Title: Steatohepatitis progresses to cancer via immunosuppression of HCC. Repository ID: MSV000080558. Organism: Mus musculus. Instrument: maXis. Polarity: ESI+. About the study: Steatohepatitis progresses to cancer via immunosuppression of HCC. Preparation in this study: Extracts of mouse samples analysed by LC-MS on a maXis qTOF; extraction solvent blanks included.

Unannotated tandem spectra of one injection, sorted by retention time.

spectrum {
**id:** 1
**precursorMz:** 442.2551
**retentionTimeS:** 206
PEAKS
1. 86.094:220
2. 116.069:590
3. 120.079:246
4. 136.076:260
5. 182.119:155
6. 183.152:177
7. 200.128:780
8. 201.131:93
9. 211.146:300
10. 215.140:733
11. 228.124:999
12. 327.190:819
13. 440.230:145
14. 442.255:288
}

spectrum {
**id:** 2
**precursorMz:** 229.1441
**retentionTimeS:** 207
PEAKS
1. 100.975:49
2. 110.971:49
3. 114.053:66
4. 122.087:49
5. 133.101:64
6. 147.117:134
7. 149.013:64
8. 175.116:78
9. 180.037:61
10. 180.059:80
11. 185.169:68
12. 186.956:54
13. 211.137:259
14. 229.146:999
}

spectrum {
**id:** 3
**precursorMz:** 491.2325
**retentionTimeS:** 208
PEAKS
1. 86.097:108
2. 116.069:390
3. 120.078:475
4. 136.075:130
5. 145.059:113
6. 201.106:208
7. 202.112:137
8. 217.135:336
9. 229.101:316
10. 245.129:112
11. 311.203:106
12. 360.198:115
13. 376.170:543
14. 491.234:999
}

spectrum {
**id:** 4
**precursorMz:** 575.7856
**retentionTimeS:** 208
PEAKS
1. 116.072:161
2. 118.088:132
3. 120.080:999
4. 159.094:198
5. 215.137:163
6. 265.153:408
7. 385.222:443
8. 396.187:115
9. 517.249:229
10. 566.788:134
11. 573.318:181
12. 573.351:128
13. 574.268:132
14. 575.791:146
}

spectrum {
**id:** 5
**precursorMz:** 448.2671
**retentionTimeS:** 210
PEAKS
1. 84.042:157
2. 86.095:143
3. 126.053:422
4. 129.103:50
5. 132.098:58
6. 179.088:79
7. 204.088:128
8. 245.187:999
9. 246.185:56
10. 430.258:100
11. 439.187:50
12. 446.220:69
13. 446.265:78
14. 446.309:134
}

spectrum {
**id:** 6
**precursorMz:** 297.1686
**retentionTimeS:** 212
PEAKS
1. 116.070:87
2. 151.074:70
3. 169.124:55
4. 184.140:54
5. 187.062:79
6. 187.116:60
7. 218.161:54
8. 239.238:74
9. 261.141:84
10. 267.137:74
11. 281.163:82
12. 295.158:116
13. 295.211:76
14. 297.170:999
}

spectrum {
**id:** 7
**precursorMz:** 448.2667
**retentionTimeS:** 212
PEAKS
1. 84.045:85
2. 86.095:292
3. 126.053:309
4. 130.087:53
5. 138.055:72
6. 144.083:51
7. 204.086:89
8. 245.187:999
9. 246.187:106
10. 255.081:65
11. 446.220:85
12. 446.265:102
13. 446.315:140
14. 448.264:78
}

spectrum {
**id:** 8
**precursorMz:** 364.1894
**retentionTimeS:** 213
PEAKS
1. 114.052:445
2. 116.068:249
3. 120.083:315
4. 136.081:253
5. 145.094:268
6. 193.136:225
7. 211.075:225
8. 239.137:354
9. 293.113:229
10. 293.204:368
11. 336.190:770
12. 337.190:488
13. 359.160:277
14. 364.190:999
}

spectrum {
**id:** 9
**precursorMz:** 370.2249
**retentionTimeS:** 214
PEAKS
1. 85.026:138
2. 86.094:115
3. 163.113:159
4. 169.116:138
5. 171.113:108
6. 191.109:146
7. 234.032:102
8. 318.981:102
9. 321.186:113
10. 331.144:146
11. 335.225:128
12. 353.235:110
13. 368.213:123
14. 370.222:999
}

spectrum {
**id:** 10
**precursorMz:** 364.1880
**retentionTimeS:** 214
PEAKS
1. 110.058:180
2. 113.002:145
3. 116.068:169
4. 154.052:177
5. 155.084:109
6. 193.135:91
7. 221.129:240
8. 239.139:270
9. 261.092:126
10. 309.200:204
11. 336.192:999
12. 337.202:109
13. 356.713:107
14. 364.189:807
}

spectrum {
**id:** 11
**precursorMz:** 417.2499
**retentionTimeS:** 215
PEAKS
1. 130.066:260
2. 159.094:270
3. 170.057:279
4. 187.089:238
5. 227.120:396
6. 228.120:206
7. 258.161:525
8. 286.152:632
9. 398.170:212
10. 398.201:236
11. 399.181:241
12. 415.255:230
13. 415.293:254
14. 417.252:999
}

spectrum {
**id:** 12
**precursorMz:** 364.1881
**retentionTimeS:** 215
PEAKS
1. 110.059:139
2. 128.069:140
3. 153.136:114
4. 183.075:145
5. 193.133:174
6. 207.109:112
7. 211.149:125
8. 221.128:158
9. 223.141:119
10. 239.139:293
11. 292.209:117
12. 336.193:999
13. 337.197:215
14. 364.188:940
}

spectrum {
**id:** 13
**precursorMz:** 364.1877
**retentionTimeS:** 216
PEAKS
1. 110.059:170
2. 116.068:103
3. 183.076:84
4. 193.136:227
5. 207.116:151
6. 212.131:60
7. 221.128:187
8. 223.146:60
9. 239.139:276
10. 292.204:106
11. 320.198:126
12. 336.192:832
13. 337.193:222
14. 364.188:999
}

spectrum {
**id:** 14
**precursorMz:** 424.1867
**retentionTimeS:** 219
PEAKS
1. 116.067:112
2. 120.078:64
3. 121.099:55
4. 136.075:60
5. 138.050:83
6. 165.136:111
7. 213.166:54
8. 311.100:309
9. 351.203:51
10. 352.187:53
11. 369.249:54
12. 406.262:75
13. 422.292:98
14. 424.186:999
}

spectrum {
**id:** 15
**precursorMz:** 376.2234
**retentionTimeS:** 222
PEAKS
1. 120.080:558
2. 173.122:142
3. 215.119:345
4. 229.153:999
5. 230.160:278
6. 241.099:128
7. 243.117:171
8. 245.018:131
9. 245.136:310
10. 328.684:128
11. 337.183:131
12. 359.203:136
13. 374.184:166
14. 376.228:997
}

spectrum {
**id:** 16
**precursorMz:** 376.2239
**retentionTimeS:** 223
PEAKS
1. 86.094:213
2. 93.067:155
3. 117.056:158
4. 120.079:207
5. 166.064:168
6. 215.124:323
7. 229.155:999
8. 243.095:131
9. 245.129:283
10. 246.130:131
11. 257.189:231
12. 261.159:143
13. 329.711:137
14. 374.199:201
}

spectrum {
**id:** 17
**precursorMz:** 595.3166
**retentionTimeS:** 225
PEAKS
1. 120.079:643
2. 146.117:999
3. 157.106:145
4. 213.119:176
5. 293.186:581
6. 313.239:216
7. 385.220:524
8. 449.217:285
9. 522.761:313
10. 572.296:145
11. 592.285:169
12. 592.330:225
13. 593.343:228
14. 595.311:527
}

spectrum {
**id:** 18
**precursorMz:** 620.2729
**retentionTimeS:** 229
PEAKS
1. 86.095:277
2. 116.073:234
3. 177.103:381
4. 187.110:509
5. 205.100:416
6. 217.136:567
7. 218.144:272
8. 245.132:493
9. 247.116:527
10. 360.199:280
11. 431.263:312
12. 487.202:224
13. 617.362:434
14. 620.278:999
}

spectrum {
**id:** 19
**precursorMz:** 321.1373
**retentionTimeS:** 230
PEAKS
1. 81.069:239
2. 119.085:244
3. 148.075:999
4. 161.134:220
5. 166.085:488
6. 194.081:444
7. 203.143:338
8. 221.154:779
9. 239.167:377
10. 273.165:242
11. 285.117:200
12. 301.156:402
13. 302.157:311
14. 319.169:525
}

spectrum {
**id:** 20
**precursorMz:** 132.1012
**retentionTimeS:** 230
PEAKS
1. 86.095:592
2. 87.023:64
3. 87.106:104
4. 91.052:73
5. 100.939:38
6. 113.965:83
7. 126.995:45
8. 132.101:999
}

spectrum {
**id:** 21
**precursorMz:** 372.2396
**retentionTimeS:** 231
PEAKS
1. 120.080:76
2. 147.114:93
3. 157.104:87
4. 175.111:83
5. 193.124:61
6. 215.120:74
7. 233.164:64
8. 239.173:82
9. 255.098:87
10. 275.205:68
11. 353.245:124
12. 354.180:94
13. 370.227:70
14. 372.239:999
}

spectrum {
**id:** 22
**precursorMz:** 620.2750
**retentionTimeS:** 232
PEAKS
1. 116.073:108
2. 120.081:226
3. 183.147:111
4. 185.096:150
5. 217.133:788
6. 233.101:192
7. 234.107:131
8. 245.128:251
9. 247.109:108
10. 261.094:261
11. 263.140:152
12. 360.190:241
13. 617.349:192
14. 620.277:999
}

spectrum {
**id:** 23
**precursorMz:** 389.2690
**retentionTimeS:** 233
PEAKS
1. 147.113:285
2. 155.085:362
3. 159.115:348
4. 167.086:251
5. 201.126:227
6. 247.173:232
7. 253.190:227
8. 261.089:227
9. 289.178:290
10. 353.249:994
11. 354.252:323
12. 371.261:893
13. 372.264:367
14. 389.273:999
}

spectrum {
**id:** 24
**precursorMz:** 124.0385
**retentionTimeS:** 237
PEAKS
1. 100.948:90
2. 124.038:999
}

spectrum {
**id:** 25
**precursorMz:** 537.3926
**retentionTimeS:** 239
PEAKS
1. 116.068:90
2. 129.104:120
3. 130.086:96
4. 147.115:171
5. 225.104:66
6. 229.163:84
7. 456.348:64
8. 483.363:117
9. 501.371:232
10. 519.381:164
11. 520.378:64
12. 535.269:83
13. 535.822:88
14. 537.393:999
}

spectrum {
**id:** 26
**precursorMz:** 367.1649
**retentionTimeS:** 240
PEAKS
1. 115.036:100
2. 163.093:91
3. 213.131:119
4. 251.183:93
5. 270.109:626
6. 271.219:100
7. 307.174:88
8. 315.204:115
9. 333.199:127
10. 347.182:88
11. 349.205:201
12. 352.224:105
13. 365.198:296
14. 367.165:999
}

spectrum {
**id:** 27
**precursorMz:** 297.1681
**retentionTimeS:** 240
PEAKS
1. 97.100:136
2. 125.091:156
3. 132.092:160
4. 137.138:156
5. 140.077:136
6. 151.114:189
7. 153.096:173
8. 181.125:160
9. 196.093:148
10. 277.075:245
11. 279.153:301
12. 281.193:140
13. 295.150:465
14. 297.167:999
}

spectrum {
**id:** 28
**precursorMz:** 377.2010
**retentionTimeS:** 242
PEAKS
1. 99.079:642
2. 123.120:290
3. 135.114:245
4. 151.111:468
5. 163.113:357
6. 179.146:388
7. 185.129:343
8. 209.121:277
9. 259.204:544
10. 277.215:999
11. 278.221:317
12. 295.229:584
13. 296.229:459
14. 375.203:361
}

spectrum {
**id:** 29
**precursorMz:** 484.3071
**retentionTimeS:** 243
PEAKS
1. 86.094:71
2. 149.093:63
3. 241.120:58
4. 258.154:55
5. 270.093:55
6. 281.189:68
7. 353.259:61
8. 367.189:61
9. 383.173:64
10. 481.291:74
11. 482.180:82
12. 482.256:64
13. 482.740:69
14. 484.309:999
}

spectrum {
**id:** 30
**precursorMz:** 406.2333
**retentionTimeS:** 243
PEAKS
1. 135.114:113
2. 147.115:124
3. 201.130:161
4. 221.126:118
5. 275.147:137
6. 280.108:113
7. 293.152:357
8. 351.210:113
9. 351.229:164
10. 370.283:124
11. 371.261:145
12. 387.245:204
13. 390.218:126
14. 406.227:999
}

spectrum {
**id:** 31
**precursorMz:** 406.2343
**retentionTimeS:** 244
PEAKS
1. 86.095:163
2. 163.150:203
3. 169.104:120
4. 173.132:140
5. 196.097:195
6. 231.061:123
7. 245.168:123
8. 275.202:157
9. 293.143:349
10. 322.193:126
11. 353.249:180
12. 387.193:135
13. 389.267:312
14. 406.233:999
}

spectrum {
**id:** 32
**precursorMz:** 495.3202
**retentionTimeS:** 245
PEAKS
1. 116.072:76
2. 126.022:57
3. 156.140:46
4. 178.058:59
5. 184.068:73
6. 184.133:64
7. 213.124:999
8. 214.131:159
9. 311.199:44
10. 312.194:137
11. 451.170:50
12. 492.275:47
13. 493.268:57
14. 495.324:79
}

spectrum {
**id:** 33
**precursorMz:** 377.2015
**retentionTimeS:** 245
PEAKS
1. 131.089:186
2. 151.114:193
3. 163.111:307
4. 179.145:262
5. 209.117:320
6. 227.129:489
7. 245.140:999
8. 246.141:227
9. 277.218:768
10. 293.208:176
11. 295.226:465
12. 348.658:183
13. 375.206:227
14. 375.259:386
}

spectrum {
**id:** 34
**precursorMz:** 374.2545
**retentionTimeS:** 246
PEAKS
1. 85.029:78
2. 95.051:69
3. 113.060:77
4. 121.102:69
5. 191.116:68
6. 209.121:142
7. 227.128:178
8. 231.159:149
9. 245.138:563
10. 246.143:79
11. 277.214:156
12. 297.167:86
13. 355.264:69
14. 374.254:999
}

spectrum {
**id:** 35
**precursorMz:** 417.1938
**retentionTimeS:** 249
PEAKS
1. 116.073:79
2. 195.095:84
3. 229.160:78
4. 243.139:81
5. 301.211:160
6. 317.209:325
7. 319.224:999
8. 320.229:82
9. 335.217:218
10. 353.231:144
11. 399.178:203
12. 399.217:87
13. 400.195:121
14. 415.210:144
}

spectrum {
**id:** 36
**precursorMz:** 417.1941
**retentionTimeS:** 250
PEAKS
1. 167.122:71
2. 175.156:69
3. 217.155:64
4. 255.170:67
5. 301.210:136
6. 317.212:333
7. 319.225:999
8. 320.228:88
9. 335.214:109
10. 381.179:67
11. 399.184:331
12. 415.191:101
13. 415.260:103
14. 417.190:201
}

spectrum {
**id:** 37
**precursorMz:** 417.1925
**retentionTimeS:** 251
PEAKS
1. 120.078:176
2. 146.100:134
3. 164.040:161
4. 198.088:128
5. 301.217:152
6. 310.221:137
7. 317.210:185
8. 319.226:999
9. 320.233:355
10. 335.219:419
11. 399.179:762
12. 415.199:392
13. 415.333:131
14. 417.187:264
}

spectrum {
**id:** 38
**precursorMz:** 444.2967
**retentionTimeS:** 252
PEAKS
1. 86.096:45
2. 99.077:39
3. 120.077:38
4. 144.104:54
5. 205.170:30
6. 213.130:30
7. 223.172:63
8. 253.104:71
9. 311.198:32
10. 367.213:63
11. 426.283:69
12. 427.289:31
13. 442.244:55
14. 444.298:999
}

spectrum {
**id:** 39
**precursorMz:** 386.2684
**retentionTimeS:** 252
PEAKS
1. 100.114:39
2. 136.114:48
3. 182.106:40
4. 183.120:56
5. 195.122:72
6. 233.161:53
7. 308.228:167
8. 311.198:106
9. 330.183:50
10. 368.257:86
11. 369.245:50
12. 384.179:56
13. 384.255:152
14. 386.270:999
}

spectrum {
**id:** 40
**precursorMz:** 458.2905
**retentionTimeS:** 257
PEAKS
1. 115.128:69
2. 142.086:59
3. 197.133:74
4. 349.715:58
5. 415.310:56
6. 421.161:58
7. 439.175:60
8. 440.284:71
9. 455.245:80
10. 456.210:143
11. 456.242:91
12. 456.285:141
13. 456.331:67
14. 458.293:999
}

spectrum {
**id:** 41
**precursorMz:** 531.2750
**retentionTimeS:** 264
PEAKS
1. 243.081:537
2. 261.092:132
3. 289.183:171
4. 317.211:121
5. 335.221:329
6. 336.230:115
7. 410.251:110
8. 412.276:121
9. 477.243:112
10. 495.255:263
11. 513.267:785
12. 514.266:148
13. 529.295:110
14. 531.278:999
}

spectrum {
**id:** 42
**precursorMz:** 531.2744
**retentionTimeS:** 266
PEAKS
1. 203.050:150
2. 216.066:153
3. 243.079:234
4. 293.214:167
5. 317.215:155
6. 323.148:157
7. 367.165:153
8. 463.243:153
9. 511.258:162
10. 513.267:256
11. 514.270:330
12. 529.183:155
13. 529.252:190
14. 531.279:999
}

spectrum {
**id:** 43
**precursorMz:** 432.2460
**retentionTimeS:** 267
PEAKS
1. 99.080:45
2. 147.117:43
3. 235.131:62
4. 289.188:93
5. 333.206:74
6. 334.214:46
7. 335.197:150
8. 335.221:158
9. 337.195:49
10. 353.232:85
11. 414.147:46
12. 430.188:44
13. 430.264:88
14. 432.247:999
}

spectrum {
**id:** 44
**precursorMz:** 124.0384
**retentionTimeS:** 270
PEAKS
1. 78.032:66
2. 92.925:48
3. 113.960:42
4. 124.039:999
}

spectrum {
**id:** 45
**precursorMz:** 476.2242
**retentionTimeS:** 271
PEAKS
1. 117.036:978
2. 145.102:218
3. 186.095:418
4. 214.091:999
5. 215.096:182
6. 216.086:242
7. 257.187:218
8. 333.164:188
9. 337.220:139
10. 361.157:820
11. 361.206:215
12. 433.183:160
13. 474.206:154
14. 474.340:696
}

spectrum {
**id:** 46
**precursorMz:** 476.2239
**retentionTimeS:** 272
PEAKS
1. 116.070:183
2. 117.036:471
3. 136.074:288
4. 159.118:217
5. 186.092:327
6. 214.088:999
7. 279.135:279
8. 333.164:251
9. 361.163:398
10. 361.214:178
11. 451.167:186
12. 474.252:195
13. 474.339:257
14. 476.228:206
}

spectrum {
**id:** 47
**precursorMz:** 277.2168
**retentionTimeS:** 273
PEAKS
1. 81.069:192
2. 95.083:118
3. 113.061:151
4. 117.065:118
5. 129.043:122
6. 135.113:118
7. 149.132:159
8. 210.151:114
9. 246.135:118
10. 248.171:125
11. 262.126:111
12. 268.109:159
13. 275.695:103
14. 277.218:999
}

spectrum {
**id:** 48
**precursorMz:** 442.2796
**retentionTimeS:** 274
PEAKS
1. 117.068:61
2. 123.081:64
3. 131.089:84
4. 221.157:128
5. 222.162:77
6. 272.181:55
7. 353.247:140
8. 371.259:197
9. 372.262:68
10. 387.236:85
11. 389.274:116
12. 407.276:61
13. 440.228:58
14. 442.280:999
}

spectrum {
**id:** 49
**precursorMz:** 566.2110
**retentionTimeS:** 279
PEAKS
1. 409.208:254
2. 427.216:362
3. 428.222:143
4. 445.228:577
5. 446.232:169
6. 463.238:169
7. 464.245:55
8. 525.185:172
9. 526.198:42
10. 543.193:999
11. 544.200:279
12. 545.190:63
}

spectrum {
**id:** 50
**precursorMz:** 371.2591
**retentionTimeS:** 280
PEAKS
1. 145.102:71
2. 157.101:59
3. 159.114:45
4. 173.134:47
5. 211.147:52
6. 229.159:41
7. 245.153:64
8. 253.197:44
9. 259.174:47
10. 335.238:75
11. 351.229:45
12. 353.250:318
13. 354.251:101
14. 371.261:999
}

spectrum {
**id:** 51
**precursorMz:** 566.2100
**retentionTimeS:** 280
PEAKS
1. 409.205:100
2. 427.215:554
3. 428.224:104
4. 445.226:561
5. 446.228:188
6. 463.242:90
7. 525.180:287
8. 526.181:117
9. 543.196:999
10. 544.196:223
11. 545.193:70
}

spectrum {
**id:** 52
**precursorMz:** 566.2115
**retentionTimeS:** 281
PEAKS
1. 409.204:137
2. 411.224:136
3. 427.217:373
4. 429.227:141
5. 445.228:543
6. 446.235:129
7. 447.247:123
8. 463.243:176
9. 525.191:309
10. 527.202:200
11. 543.195:999
12. 544.196:235
13. 545.209:413
14. 546.215:107
}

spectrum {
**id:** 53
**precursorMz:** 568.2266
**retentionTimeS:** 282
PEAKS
1. 393.212:262
2. 411.221:568
3. 412.228:130
4. 427.217:102
5. 429.232:325
6. 445.224:85
7. 447.245:231
8. 509.191:116
9. 527.199:591
10. 528.199:194
11. 543.194:155
12. 545.210:999
13. 546.212:153
14. 547.205:94
}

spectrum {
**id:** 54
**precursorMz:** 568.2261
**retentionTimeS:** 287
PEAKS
1. 393.211:262
2. 411.220:439
3. 412.224:79
4. 429.234:290
5. 430.238:89
6. 447.243:284
7. 448.246:78
8. 465.258:73
9. 509.184:95
10. 527.197:542
11. 528.204:173
12. 545.211:999
13. 546.214:237
14. 547.215:81
}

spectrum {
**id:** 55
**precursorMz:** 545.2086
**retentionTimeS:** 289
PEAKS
1. 355.271:503
2. 373.274:201
3. 374.270:225
4. 393.205:267
5. 411.224:717
6. 427.195:256
7. 429.228:298
8. 429.304:279
9. 447.237:318
10. 509.198:209
11. 527.200:476
12. 542.353:225
13. 543.379:267
14. 545.213:999
}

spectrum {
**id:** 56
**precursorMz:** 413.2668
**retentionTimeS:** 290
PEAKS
1. 99.043:55
2. 125.058:58
3. 159.116:52
4. 173.084:61
5. 193.119:70
6. 245.194:65
7. 248.165:67
8. 262.144:70
9. 319.233:67
10. 348.186:64
11. 375.227:62
12. 379.242:58
13. 411.248:85
14. 413.269:999
}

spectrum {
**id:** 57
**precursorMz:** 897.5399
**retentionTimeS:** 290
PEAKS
1. 227.184:60
2. 313.214:78
3. 337.258:116
4. 353.250:95
5. 355.266:999
6. 356.266:265
7. 371.260:163
8. 373.276:855
9. 374.279:168
10. 375.287:70
11. 389.265:104
12. 391.281:132
13. 799.570:110
14. 800.569:97
}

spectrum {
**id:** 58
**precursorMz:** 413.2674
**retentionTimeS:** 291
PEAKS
1. 83.087:58
2. 91.053:73
3. 165.091:48
4. 169.100:58
5. 179.160:46
6. 273.189:51
7. 321.266:55
8. 362.276:51
9. 367.685:49
10. 393.226:52
11. 395.257:49
12. 396.240:70
13. 402.266:48
14. 413.268:999
}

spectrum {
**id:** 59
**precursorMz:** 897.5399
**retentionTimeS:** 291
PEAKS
1. 195.140:77
2. 241.195:80
3. 338.254:76
4. 353.248:148
5. 355.265:999
6. 356.269:262
7. 371.255:92
8. 373.275:823
9. 374.278:258
10. 387.254:74
11. 389.274:91
12. 391.291:73
13. 407.287:147
14. 798.553:73
}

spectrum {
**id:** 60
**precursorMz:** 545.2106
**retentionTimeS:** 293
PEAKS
1. 237.133:55
2. 373.278:79
3. 397.308:56
4. 411.236:79
5. 411.288:55
6. 412.292:58
7. 429.237:108
8. 429.302:999
9. 430.310:143
10. 447.298:53
11. 527.195:63
12. 542.355:53
13. 543.286:67
14. 545.206:181
}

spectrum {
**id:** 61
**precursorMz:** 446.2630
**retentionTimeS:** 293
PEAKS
1. 116.070:53
2. 129.069:53
3. 253.138:49
4. 255.191:53
5. 287.142:50
6. 302.158:65
7. 303.205:76
8. 349.211:108
9. 366.239:49
10. 427.237:55
11. 429.099:43
12. 429.299:128
13. 444.288:50
14. 446.264:999
}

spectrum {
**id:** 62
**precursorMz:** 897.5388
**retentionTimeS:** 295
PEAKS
1. 337.250:53
2. 355.264:541
3. 356.265:157
4. 371.263:55
5. 373.275:999
6. 374.281:194
7. 387.253:80
8. 389.269:69
9. 391.288:98
10. 392.290:49
11. 405.266:53
12. 407.281:72
13. 799.572:118
14. 800.582:97
}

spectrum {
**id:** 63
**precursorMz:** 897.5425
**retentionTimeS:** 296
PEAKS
1. 213.164:51
2. 261.183:48
3. 337.250:57
4. 355.263:450
5. 356.269:156
6. 371.262:82
7. 373.276:999
8. 374.276:274
9. 391.286:53
10. 392.288:65
11. 405.264:46
12. 407.277:88
13. 799.573:181
14. 800.576:98
}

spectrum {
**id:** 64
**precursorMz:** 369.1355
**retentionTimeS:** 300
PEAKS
1. 149.094:54
2. 157.092:43
3. 161.134:41
4. 213.167:40
5. 217.142:49
6. 313.073:73
7. 333.227:50
8. 335.228:40
9. 353.252:65
10. 354.251:45
11. 355.263:101
12. 367.212:56
13. 367.263:44
14. 369.135:999
}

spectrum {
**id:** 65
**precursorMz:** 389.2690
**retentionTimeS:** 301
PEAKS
1. 95.085:242
2. 135.118:363
3. 147.118:434
4. 227.148:223
5. 245.155:456
6. 353.245:999
7. 354.251:382
8. 355.260:447
9. 369.249:273
10. 371.205:261
11. 371.255:866
12. 372.258:329
13. 373.272:593
14. 387.249:422
}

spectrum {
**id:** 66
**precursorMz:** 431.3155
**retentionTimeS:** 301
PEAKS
1. 90.054:139
2. 109.102:154
3. 145.103:146
4. 199.149:183
5. 212.161:127
6. 213.147:135
7. 305.212:125
8. 319.246:120
9. 399.321:180
10. 413.310:999
11. 414.310:276
12. 429.252:173
13. 429.303:276
14. 431.317:617
}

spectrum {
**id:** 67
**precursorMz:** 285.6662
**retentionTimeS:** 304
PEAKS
1. 206.115:258
2. 215.120:440
3. 224.126:645
4. 225.131:175
5. 233.129:922
6. 242.136:999
7. 245.144:152
8. 251.144:599
9. 260.149:893
10. 261.146:183
11. 263.152:301
12. 269.107:142
13. 272.157:831
14. 274.160:195
}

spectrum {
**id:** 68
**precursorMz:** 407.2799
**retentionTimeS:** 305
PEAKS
1. 159.115:200
2. 183.119:188
3. 335.243:333
4. 353.250:808
5. 354.254:331
6. 355.264:168
7. 371.260:999
8. 372.266:301
9. 387.249:351
10. 388.251:209
11. 389.272:948
12. 390.273:175
13. 405.269:250
14. 407.284:659
}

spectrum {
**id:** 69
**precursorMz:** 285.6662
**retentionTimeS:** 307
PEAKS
1. 159.115:218
2. 178.102:139
3. 206.116:384
4. 215.122:746
5. 224.125:999
6. 233.135:857
7. 234.134:148
8. 242.137:801
9. 244.133:151
10. 251.142:440
11. 254.143:270
12. 260.148:343
13. 263.152:312
14. 272.156:382
}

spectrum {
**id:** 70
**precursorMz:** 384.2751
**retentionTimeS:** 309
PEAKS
1. 93.068:75
2. 125.094:76
3. 135.079:83
4. 137.101:70
5. 144.099:61
6. 151.079:80
7. 161.129:55
8. 163.147:191
9. 169.084:88
10. 205.161:117
11. 293.170:56
12. 355.260:110
13. 382.268:70
14. 384.277:999
}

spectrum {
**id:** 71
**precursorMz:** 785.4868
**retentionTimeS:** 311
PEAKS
1. 159.117:110
2. 277.217:201
3. 295.225:78
4. 337.252:159
5. 355.265:684
6. 356.273:111
7. 359.189:366
8. 360.194:86
9. 373.276:999
10. 374.281:287
11. 377.196:138
12. 378.203:70
13. 391.284:186
14. 392.288:96
}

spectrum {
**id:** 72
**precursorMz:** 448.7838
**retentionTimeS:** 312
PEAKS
1. 159.120:293
2. 355.267:668
3. 373.278:343
4. 401.259:322
5. 410.246:316
6. 411.221:258
7. 413.313:349
8. 419.262:498
9. 419.765:313
10. 428.270:299
11. 429.233:999
12. 437.777:284
13. 446.288:316
14. 447.260:720
}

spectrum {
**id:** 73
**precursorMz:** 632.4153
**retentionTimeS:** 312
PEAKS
1. 161.139:100
2. 213.166:184
3. 355.268:563
4. 356.269:272
5. 373.277:557
6. 374.272:169
7. 411.224:223
8. 429.230:252
9. 430.236:125
10. 447.242:594
11. 465.251:383
12. 466.251:145
13. 629.342:148
14. 632.417:999
}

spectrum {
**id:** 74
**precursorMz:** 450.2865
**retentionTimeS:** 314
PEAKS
1. 169.102:61
2. 223.151:51
3. 353.249:59
4. 355.263:65
5. 395.292:59
6. 401.256:65
7. 413.308:175
8. 419.266:111
9. 429.230:115
10. 431.308:57
11. 437.284:70
12. 447.243:127
13. 448.297:87
14. 450.285:999
}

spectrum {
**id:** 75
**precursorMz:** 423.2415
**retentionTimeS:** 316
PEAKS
1. 125.094:582
2. 171.102:280
3. 175.108:211
4. 189.110:412
5. 217.144:335
6. 277.217:999
7. 295.229:211
8. 305.245:373
9. 323.257:428
10. 335.236:280
11. 353.250:346
12. 371.258:206
13. 373.272:230
14. 389.267:272
}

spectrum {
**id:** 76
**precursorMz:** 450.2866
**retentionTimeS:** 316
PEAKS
1. 115.077:46
2. 133.100:52
3. 187.148:44
4. 227.181:59
5. 285.191:45
6. 409.256:60
7. 413.302:77
8. 430.291:45
9. 431.314:119
10. 437.267:55
11. 447.325:54
12. 448.274:65
13. 448.305:204
14. 450.288:999
}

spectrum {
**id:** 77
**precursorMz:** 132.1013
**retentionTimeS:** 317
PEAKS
1. 86.095:796
2. 87.096:43
3. 104.008:48
4. 113.962:104
5. 132.102:999
}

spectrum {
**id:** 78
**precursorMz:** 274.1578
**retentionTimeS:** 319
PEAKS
1. 111.043:262
2. 121.104:197
3. 161.137:181
4. 163.112:212
5. 203.102:251
6. 206.121:359
7. 209.117:520
8. 215.117:212
9. 224.127:922
10. 227.128:999
11. 255.163:706
12. 260.145:293
13. 263.152:474
14. 272.157:312
}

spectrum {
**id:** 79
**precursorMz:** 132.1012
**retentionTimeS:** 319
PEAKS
1. 86.095:999
2. 87.753:47
3. 132.102:790
}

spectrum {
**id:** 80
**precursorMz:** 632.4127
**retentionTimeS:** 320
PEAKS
1. 159.118:63
2. 337.247:43
3. 355.264:150
4. 373.271:124
5. 393.210:42
6. 411.216:116
7. 429.236:261
8. 430.237:85
9. 447.242:582
10. 448.244:82
11. 465.256:151
12. 605.396:184
13. 605.901:100
14. 632.414:999
}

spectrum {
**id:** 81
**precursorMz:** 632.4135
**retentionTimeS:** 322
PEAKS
1. 135.114:65
2. 355.266:278
3. 373.274:112
4. 391.287:85
5. 411.221:66
6. 429.228:194
7. 430.237:94
8. 447.242:377
9. 448.241:124
10. 465.250:97
11. 605.393:94
12. 605.899:104
13. 614.905:53
14. 632.415:999
}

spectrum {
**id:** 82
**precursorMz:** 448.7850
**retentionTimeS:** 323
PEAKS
1. 147.115:155
2. 355.263:220
3. 410.252:196
4. 412.222:153
5. 419.270:242
6. 428.268:201
7. 428.769:169
8. 429.239:213
9. 437.276:974
10. 437.775:192
11. 438.269:175
12. 446.278:941
13. 446.781:391
14. 447.242:999
}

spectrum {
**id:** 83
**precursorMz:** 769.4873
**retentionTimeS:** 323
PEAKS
1. 243.211:84
2. 277.219:672
3. 278.222:210
4. 279.232:999
5. 280.238:249
6. 355.263:374
7. 356.270:169
8. 363.232:249
9. 373.274:452
10. 374.277:131
11. 391.285:187
12. 429.232:93
13. 447.237:88
14. 767.385:85
}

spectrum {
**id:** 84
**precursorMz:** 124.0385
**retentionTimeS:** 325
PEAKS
1. 80.019:41
2. 107.057:28
3. 113.960:25
4. 124.038:999
}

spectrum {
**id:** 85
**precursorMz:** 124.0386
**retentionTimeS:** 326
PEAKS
1. 79.052:30
2. 83.060:48
3. 102.967:34
4. 113.971:41
5. 124.038:999
}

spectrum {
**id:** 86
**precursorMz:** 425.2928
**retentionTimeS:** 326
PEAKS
1. 85.026:142
2. 183.116:104
3. 253.192:174
4. 277.205:129
5. 278.215:106
6. 323.255:149
7. 353.253:606
8. 355.260:167
9. 371.261:999
10. 372.265:266
11. 373.271:214
12. 389.271:339
13. 390.268:113
14. 423.191:106
}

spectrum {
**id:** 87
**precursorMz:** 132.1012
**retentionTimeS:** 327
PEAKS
1. 86.094:999
2. 87.100:150
3. 132.101:723
}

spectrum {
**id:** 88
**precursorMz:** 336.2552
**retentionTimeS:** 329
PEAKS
1. 119.069:20
2. 122.058:24
3. 179.129:39
4. 190.127:25
5. 217.165:20
6. 262.217:50
7. 276.209:21
8. 290.214:386
9. 291.219:50
10. 292.223:29
11. 308.226:41
12. 317.177:28
13. 317.209:29
14. 336.255:999
}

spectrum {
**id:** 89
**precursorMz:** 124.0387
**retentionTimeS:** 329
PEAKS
1. 106.055:35
2. 113.961:31
3. 115.941:52
4. 124.039:999
}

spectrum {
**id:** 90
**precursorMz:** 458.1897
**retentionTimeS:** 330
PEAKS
1. 264.164:191
2. 311.085:153
3. 317.182:243
4. 333.145:147
5. 334.160:160
6. 335.192:999
7. 336.193:156
8. 342.286:198
9. 353.199:482
10. 380.240:150
11. 397.234:201
12. 439.329:179
13. 440.711:191
14. 456.338:718
}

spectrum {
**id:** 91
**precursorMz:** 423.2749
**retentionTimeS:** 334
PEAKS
1. 135.117:85
2. 185.134:73
3. 195.140:76
4. 295.156:74
5. 305.254:80
6. 323.236:92
7. 323.266:72
8. 341.251:94
9. 351.233:105
10. 371.255:145
11. 389.270:90
12. 405.265:999
13. 406.270:227
14. 423.278:823
}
